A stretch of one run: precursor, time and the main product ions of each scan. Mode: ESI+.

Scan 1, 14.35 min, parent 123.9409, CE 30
strong (>30%): 96.0442 71.9167 58.0789

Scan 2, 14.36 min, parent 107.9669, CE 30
strong (>30%): 89.5155

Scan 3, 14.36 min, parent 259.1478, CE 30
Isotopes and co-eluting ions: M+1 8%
strong (>30%): 70.4426 53.9372

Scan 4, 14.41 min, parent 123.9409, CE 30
strong (>30%): 124.0871 124.0393
medium (5-30%): 124.1125 124.0767

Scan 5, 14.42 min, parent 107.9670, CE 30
strong (>30%): 85.1321 81.0446 80.0495

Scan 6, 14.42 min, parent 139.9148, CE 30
strong (>30%): 130.6950 128.6083 117.7897 97.6562 71.6880 62.2779

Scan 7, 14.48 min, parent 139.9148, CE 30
strong (>30%): 127.1209 122.9141 116.9721 115.8399 107.9684 104.0283 96.1041 90.8695 88.8701 85.9912 85.0310 78.8729 75.0150 62.9138 59.0620 52.9532 50.0003

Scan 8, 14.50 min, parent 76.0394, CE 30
strong (>30%): 76.0395

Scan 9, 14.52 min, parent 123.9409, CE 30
strong (>30%): 79.0545

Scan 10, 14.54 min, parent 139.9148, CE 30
strong (>30%): 116.9719 112.0754 78.0242

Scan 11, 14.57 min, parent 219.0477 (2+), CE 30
strong (>30%): 219.0478 141.0005 95.0493
medium (5-30%): 105.0449 53.0390
weak (<5%): 170.2493 140.2482 121.2581 102.9291 102.4233 96.9586 75.7640 70.3895 53.5636 51.0476

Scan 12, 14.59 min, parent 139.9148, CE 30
strong (>30%): 116.9725 111.9687 89.0479

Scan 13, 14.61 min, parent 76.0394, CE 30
strong (>30%): 65.1872

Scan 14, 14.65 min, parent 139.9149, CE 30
strong (>30%): 116.9718 107.9226

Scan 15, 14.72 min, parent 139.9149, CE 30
strong (>30%): 137.6163 84.9603 72.5271 65.5671 55.5182

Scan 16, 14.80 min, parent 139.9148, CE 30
strong (>30%): 116.9723 105.4321 101.4824 80.1857 72.1307

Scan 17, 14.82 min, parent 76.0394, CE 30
strong (>30%): 76.0393 58.1220

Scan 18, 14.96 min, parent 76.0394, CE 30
strong (>30%): 76.0392 54.5823

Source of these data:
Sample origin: Arabidopsis thaliana
Acquired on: Thermo Q Exactive HF hybrid Orbitrap
Method: HILIC amide, positive mode
Material: plant tissue
Dataset: Arabidopsis Nit1 knockout metabolomics
Repository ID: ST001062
